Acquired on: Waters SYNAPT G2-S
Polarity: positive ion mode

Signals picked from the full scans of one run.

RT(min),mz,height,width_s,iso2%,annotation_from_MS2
9.73,610.453,6.7e3,25,-,
9.73,837.570,6.1e3,21,-,
9.73,849.564,6.1e3,38,-,
9.73,660.457,6.0e3,56,-,
9.81,383.331,5.7e5,35,6,C27H43O+
9.81,311.256,5.3e4,16,-,
9.81,577.421,4.9e4,25,-,
9.81,355.283,3.5e4,21,-,
9.81,645.446,3.0e4,16,-,
9.81,532.435,1.9e4,16,-,
9.81,820.580,1.9e4,21,-,
9.81,591.387,1.7e4,39,-,
9.81,755.511,1.7e4,27,-,
9.81,749.504,1.6e4,44,-,
9.81,730.496,1.4e4,34,-,
9.81,748.517,1.4e4,43,-,
9.81,729.497,1.4e4,43,87,
9.81,778.527,1.4e4,56,67,
9.81,750.516,1.2e4,48,-,
9.81,739.509,1.2e4,43,-,
9.81,757.523,1.2e4,44,-,
9.81,745.510,1.2e4,48,-,
9.81,771.525,1.1e4,39,-,
9.81,768.525,1.1e4,13,-,
9.81,735.506,1.1e4,43,-,
9.81,703.472,1.1e4,65,-,
9.81,677.459,1.0e4,30,-,
9.81,742.507,1.0e4,43,-,
9.81,759.518,9.9e3,73,-,
9.81,736.511,9.6e3,65,-,
9.81,775.531,9.6e3,30,-,
9.81,747.490,9.3e3,57,-,
9.81,664.451,9.2e3,25,-,
9.81,744.500,9.2e3,61,-,
9.81,701.462,8.8e3,52,-,
9.81,787.515,8.7e3,34,-,
9.81,603.398,8.7e3,25,-,
9.81,537.390,8.6e3,35,-,
9.81,749.531,8.5e3,39,-,
9.81,710.485,8.2e3,52,-,
9.81,716.478,8.1e3,43,-,
9.81,681.463,7.5e3,52,-,
9.81,762.518,7.3e3,57,-,
9.81,718.493,7.2e3,39,-,
9.81,736.557,7.0e3,39,-,
9.81,818.546,6.9e3,39,-,
9.81,817.545,6.9e3,30,-,
9.81,658.449,6.5e3,30,-,
9.81,771.490,6.2e3,35,-,
9.81,659.452,5.8e3,30,-,
9.88,719.494,2.3e4,25,-,
9.88,747.505,1.6e4,57,-,
9.88,792.589,1.5e4,34,-,
9.88,773.521,1.5e4,34,-,
9.88,697.486,1.4e4,34,-,
9.88,818.603,9.7e3,34,-,
9.88,741.500,9.6e3,56,-,
9.88,815.559,9.5e3,65,-,
9.88,738.499,9.4e3,69,-,
9.88,800.547,8.9e3,66,-,
9.88,761.520,7.8e3,47,-,
9.88,724.504,7.4e3,30,-,
9.88,799.553,6.6e3,25,-,
9.88,687.478,6.0e3,30,-,
9.94,355.070,3.0e4,39,-,
9.94,371.101,3.0e4,21,-,
9.94,609.448,1.8e4,44,-,
9.94,603.436,1.6e4,39,-,
9.94,633.445,1.4e4,35,-,
9.94,756.519,1.3e4,57,-,
9.94,731.522,1.3e4,35,-,
9.94,777.530,1.1e4,34,-,
9.94,560.443,7.2e3,30,-,
9.94,735.487,6.4e3,94,-,
9.94,575.502,5.8e3,35,-,
10.02,732.552,4.6e4,21,26,
10.02,754.533,7.8e3,47,-,
10.02,823.541,7.0e3,112,-,
10.08,784.583,2.7e5,26,-,
10.08,770.566,8.8e3,74,-,
10.08,775.515,7.0e3,85,-,
10.17,758.568,2.4e6,35,11,C42H81NO8P+
10.17,643.438,1.9e4,21,-,
10.17,687.467,1.8e4,18,-,
10.17,184.074,1.2e4,39,-,
10.17,565.421,1.1e4,48,-,
10.17,781.050,9.3e3,34,-,
10.23,391.341,2.3e4,18,-,
10.23,413.324,1.9e4,18,-,
10.23,758.611,9.8e3,30,-,
10.31,780.550,8.9e5,16,-,
10.31,796.524,1.3e5,30,22,C42H80KNO8P+
10.31,715.525,5.1e4,16,-,
10.31,693.544,2.9e4,21,-,
10.31,671.459,2.9e4,16,-,
10.31,721.478,2.8e4,39,-,
10.31,807.568,2.5e4,34,-,
10.31,731.500,1.9e4,84,-,
10.31,686.473,1.5e4,21,-,
10.31,758.523,1.4e4,35,-,
10.31,791.532,8.5e3,56,-,
10.31,738.602,7.0e3,86,-,
10.31,787.540,6.7e3,129,-,
10.31,737.452,5.9e3,21,-,
10.38,703.573,3.4e4,39,15,
10.38,848.537,7.1e3,39,-,
10.44,821.568,5.6e4,25,-,
10.44,800.557,3.9e4,21,-,
10.44,778.542,2.8e4,25,-,
10.44,755.525,2.6e4,25,-,
10.44,355.070,2.3e4,16,-,
10.44,371.101,2.2e4,25,-,
10.44,802.536,2.1e4,30,-,
10.44,843.585,1.6e4,30,-,
10.44,727.500,8.5e3,26,-,
10.44,748.514,6.9e3,39,-,
10.44,743.515,6.4e3,68,-,
10.44,807.540,6.1e3,30,-,
10.52,689.489,2.0e5,17,-,
10.52,692.470,4.4e4,30,-,
10.52,645.463,3.2e4,17,-,
10.52,670.457,3.0e4,12,-,
10.52,713.983,3.0e4,17,-,
10.52,733.514,2.5e4,46,-,
10.52,635.439,1.1e4,14,-,
10.52,693.473,9.9e3,42,-,
10.52,773.511,7.5e3,30,-,
10.52,738.508,6.8e3,115,-,
10.52,683.467,5.9e3,21,-,
10.58,633.427,8.7e3,17,-,
10.58,691.463,7.2e3,81,-,
10.58,774.517,6.9e3,51,-,
10.58,668.460,5.8e3,51,-,
10.58,820.560,5.8e3,42,-,
10.67,617.452,9.2e3,17,-,
10.67,722.491,8.6e3,68,-,
10.67,684.464,8.3e3,39,-,
10.67,685.464,7.9e3,30,-,
10.67,699.487,7.7e3,51,-,
10.67,750.639,7.5e3,21,-,
10.67,818.569,7.3e3,42,-,
10.67,779.533,6.6e3,39,-,
10.67,721.499,6.1e3,26,-,
10.67,692.483,6.1e3,26,-,
10.73,677.548,1.9e4,21,-,
10.73,796.583,9.8e3,26,-,
10.73,734.498,9.3e3,124,-,
10.73,713.489,8.4e3,85,-,
10.81,682.576,3.4e4,16,-,
10.81,687.531,2.8e4,16,-,
10.81,605.528,1.3e4,16,-,
10.81,704.505,1.1e4,16,-,
10.81,757.535,9.7e3,37,-,
10.81,710.606,8.0e3,25,-,
10.81,737.510,6.2e3,64,-,
10.81,647.441,6.1e3,68,-,
10.81,718.546,5.9e3,81,-,
10.81,774.597,5.5e3,94,-,
10.87,794.604,1.0e4,30,-,
10.87,690.582,9.3e3,33,-,
10.87,563.443,9.2e3,26,-,
10.87,791.541,7.5e3,63,-,
10.87,703.464,5.5e3,51,-,
10.94,834.600,8.8e4,33,20,PC 40:6; C48H84NO8P [M+H]+
10.94,717.489,8.7e3,108,-,
10.94,467.372,8.3e3,25,-,
10.94,782.566,7.4e3,46,-,
10.94,719.556,6.4e3,51,-,
10.94,753.522,5.7e3,56,-,
11.02,702.213,4.0e4,12,58,
11.02,695.145,3.0e4,21,-,
11.02,724.497,2.7e4,26,-,
11.02,710.492,2.6e4,26,-,
11.02,739.506,1.7e4,26,-,
11.02,723.143,9.7e3,26,-,
11.02,768.588,9.1e3,42,-,
11.02,755.510,8.8e3,51,-,
11.02,696.482,8.2e3,38,-,
11.02,721.520,7.6e3,60,-,
11.02,718.496,6.9e3,46,-,
11.02,768.516,6.4e3,38,-,
11.02,687.479,6.1e3,30,-,
11.08,636.444,1.3e5,21,-,
11.08,651.454,1.2e5,21,-,
11.08,680.470,3.0e4,14,-,
11.08,789.551,2.5e4,35,-,
11.08,682.457,1.5e4,30,-,
11.08,687.448,7.0e3,38,-,
11.08,675.471,6.1e3,51,-,
11.08,811.545,5.9e3,63,-,
11.16,563.402,2.0e5,22,-,
11.16,592.418,9.5e4,17,-,
11.16,813.571,7.1e4,14,-,
11.16,824.541,2.2e4,26,-,
11.16,816.552,2.0e4,35,-,
11.16,338.342,1.7e4,26,-,
11.16,757.508,8.4e3,30,-,
11.16,785.537,6.4e3,115,-,
11.22,769.546,3.5e5,17,-,
11.22,747.532,2.5e5,17,-,
11.22,791.558,1.5e5,14,-,
11.22,772.525,7.8e4,17,-,
11.22,725.519,6.7e4,12,-,
11.22,794.538,3.8e4,21,-,
11.22,728.499,2.2e4,17,-,
11.22,761.536,1.6e4,21,-,
11.22,751.515,1.6e4,33,-,
11.22,736.491,1.4e4,21,-,
11.22,739.521,9.7e3,25,-,
11.22,728.999,9.1e3,30,-,
11.22,663.533,8.5e3,21,-,
11.22,701.488,8.1e3,38,-,
11.22,741.542,6.6e3,30,-,
11.22,730.485,6.0e3,59,-,
11.31,703.506,1.6e5,21,-,
11.31,717.539,1.5e4,63,-,
11.31,708.590,7.6e3,21,-,
11.31,685.514,7.4e3,25,-,
11.31,729.485,6.2e3,42,-,
11.31,441.297,5.5e3,16,-,
11.37,637.467,9.8e4,12,-,
11.37,610.183,2.1e4,12,-,
11.37,787.526,7.1e3,51,-,
11.37,753.508,6.4e3,123,-,
11.43,656.508,8.7e3,68,-,
11.43,792.542,8.7e3,47,-,
11.43,673.466,8.3e3,47,-,
11.43,677.439,8.2e3,68,-,
11.43,836.567,6.9e3,38,-,
11.43,755.524,6.7e3,42,-,
11.43,768.540,6.0e3,33,-,
11.43,662.465,5.9e3,30,-,
11.43,682.573,5.8e3,25,-,
11.51,725.549,1.5e4,30,-,
11.51,748.518,1.1e4,17,-,
11.51,617.512,7.3e3,29,-,
11.51,599.502,7.3e3,26,-,
11.51,655.467,6.4e3,34,-,
11.51,722.603,6.4e3,21,-,
11.51,771.524,6.3e3,43,-,
11.51,733.537,6.1e3,75,-,
11.51,679.558,5.8e3,30,-,
11.57,748.620,7.3e3,17,-,
11.57,775.547,6.6e3,59,-,
11.57,704.486,6.6e3,21,-,
11.57,732.494,5.8e3,97,-,
11.66,640.532,1.8e4,22,-,
11.66,679.563,1.3e4,17,-,
11.66,733.572,7.9e3,21,-,
11.66,743.527,7.3e3,14,-,
11.66,787.557,5.8e3,21,-,
11.72,717.521,2.4e4,21,23,
11.72,724.622,1.5e4,21,-,
11.72,751.549,7.2e3,22,-,
11.72,697.590,6.7e3,30,-,
11.72,803.543,5.9e3,22,-,
11.72,693.582,5.5e3,17,-,
11.80,776.230,5.2e4,16,61,
11.80,701.546,4.0e4,25,17,
11.80,293.211,1.3e4,16,-,
11.80,824.569,1.1e4,26,-,
11.80,746.566,1.0e4,38,-,
11.80,773.587,9.7e3,50,-,
11.80,815.552,6.0e3,59,-,
11.92,663.452,1.7e6,16,9,
11.92,685.434,2.7e5,16,10,
11.92,708.509,2.1e5,16,11,
11.92,607.390,1.9e5,16,9,
11.92,495.265,1.2e5,16,-,C30H40O4P+
11.92,701.408,1.1e5,16,18,C42H63KO4P+
11.92,551.327,9.8e4,16,-,
11.92,439.203,5.0e4,16,-,
11.92,680.478,3.8e4,16,-,
11.92,327.078,2.9e4,16,-,
11.92,736.542,2.6e4,16,-,
11.92,383.140,2.4e4,16,-,
11.92,750.520,1.3e4,21,-,
12.00,731.490,8.8e3,42,-,
12.00,722.512,5.9e3,29,-,
12.06,772.583,1.9e4,50,-,C43H82NO8P [M+H]+
12.06,836.614,8.9e3,72,-,
12.15,745.513,7.3e3,29,-,
12.21,810.600,1.6e5,43,15,PC 38:4; C46H84NO8P [M+H]+
12.21,832.581,3.5e4,43,-,
12.21,848.557,1.6e4,43,-,
12.21,794.566,5.7e3,24,-,
12.29,383.331,1.3e5,50,-,C27H43O+
12.29,717.524,2.0e4,47,-,
12.29,721.520,1.2e4,38,-,
12.29,771.517,6.7e3,54,-,
12.29,733.503,6.3e3,85,-,
12.35,741.509,7.7e3,85,-,
12.35,799.560,5.9e3,37,-,
12.35,740.615,5.5e3,131,-,
12.41,696.589,1.5e4,38,23,
12.41,773.531,1.1e4,97,-,
12.41,686.181,1.0e4,16,-,
12.41,687.532,7.6e3,21,-,
12.41,637.500,7.0e3,29,-,
12.41,694.560,6.8e3,25,-,
12.41,695.563,6.1e3,80,-,
12.41,725.494,5.7e3,42,-,
12.49,679.563,1.2e4,26,-,
12.49,718.525,1.0e4,29,-,
12.49,355.070,8.9e3,17,-,
12.49,741.525,7.8e3,34,-,
12.49,593.395,5.8e3,34,-,
12.49,738.597,5.5e3,54,-,
12.56,703.564,1.8e4,33,23,
12.56,775.519,7.1e3,71,-,
12.56,777.530,5.8e3,118,-,
12.64,369.352,5.1e4,84,-,C27H45+
12.64,742.517,9.4e3,35,-,
12.64,733.542,9.2e3,42,40,
12.64,743.515,7.9e3,21,-,
12.64,293.211,6.8e3,26,-,
12.64,757.506,6.3e3,55,-,
12.64,759.519,5.6e3,29,-,
12.64,171.150,5.5e3,224,-,
12.70,692.596,1.6e4,35,-,
12.70,607.471,8.5e3,80,-,
12.70,758.529,5.9e3,63,-,
12.78,760.584,6.9e5,43,11,C42H82NO8P [M+H]+
12.78,685.552,1.2e4,26,-,
12.78,277.217,9.6e3,26,-,
12.78,708.626,8.7e3,26,-,
12.78,813.618,8.7e3,47,-,
12.78,671.538,7.8e3,21,-,
12.78,727.502,7.1e3,38,65,
12.78,713.528,6.0e3,30,-,
12.78,719.553,5.6e3,71,-,
12.84,684.591,8.2e4,17,-,
12.84,689.547,4.3e4,17,-,
12.84,705.521,4.1e4,17,20,
12.84,701.526,1.3e4,21,-,
12.84,712.622,1.3e4,17,-,
12.84,668.568,8.7e3,21,-,
12.84,687.511,7.4e3,33,-,
12.84,745.523,5.7e3,25,-,
12.90,666.580,1.6e4,38,-,
12.90,600.498,8.2e3,16,-,
12.90,680.566,7.6e3,59,-,
12.99,758.220,9.6e3,21,-,
12.99,759.223,7.6e3,25,-,
12.99,603.437,5.7e3,33,-,
12.99,773.538,5.5e3,47,-,
13.05,696.591,9.7e3,22,-,
13.05,760.220,5.9e3,38,-,
13.13,806.567,2.3e4,38,-,
13.13,710.606,1.2e4,26,-,
13.13,720.496,5.5e3,59,-,
13.19,694.612,3.2e4,42,13,
13.19,735.569,1.7e4,47,-,
13.19,124.088,1.3e4,97,-,
13.19,706.613,6.1e3,25,-,
13.19,697.521,5.7e3,46,-,
13.27,677.549,1.8e4,16,-,
13.27,715.499,1.3e4,25,-,
13.27,699.530,1.1e4,16,-,
13.27,731.535,7.4e3,25,-,
13.27,723.646,7.4e3,30,-,
13.27,723.536,6.3e3,42,-,
13.34,103.956,6.0e4,21,-,
13.34,144.983,3.6e4,21,-,
13.34,105.954,2.7e4,21,-,
13.34,733.514,2.1e4,21,-,
13.34,146.981,1.7e4,21,-,
13.34,721.520,1.2e4,25,-,
13.34,629.452,9.9e3,21,-,
13.34,829.557,7.6e3,38,-,
13.34,731.485,6.7e3,16,-,
13.40,786.599,7.8e5,42,18,PC 36:2; C44H84NO8P [M+H]+
13.40,808.581,3.7e5,13,-,
13.40,782.565,2.7e5,17,14,C42H82NNaO8P+
13.40,824.555,2.6e5,13,-,
13.40,735.548,6.2e4,16,-,
13.40,734.568,4.1e4,51,-,
13.40,827.566,2.6e4,17,-,
13.40,813.682,2.2e4,16,-,
13.40,801.544,1.6e4,21,-,
13.40,717.545,1.4e4,64,-,
13.40,814.628,1.2e4,25,-,
13.40,739.470,1.2e4,21,-,
13.40,834.597,1.1e4,21,-,
13.40,787.667,1.0e4,16,-,
13.40,184.074,5.9e3,68,-,
13.40,811.666,5.6e3,51,-,
13.54,141.959,2.4e4,29,-,
13.54,137.988,1.1e4,52,-,
13.54,137.965,5.8e3,24,-,
13.63,113.964,8.7e4,32,-,
13.63,241.884,7.5e3,20,-,
13.63,108.962,6.8e3,24,-,
13.69,104.009,6.6e3,41,-,
13.77,131.930,1.3e4,15,-,
13.77,133.929,6.5e3,15,-,
14.70,229.141,6.5e3,15,-,
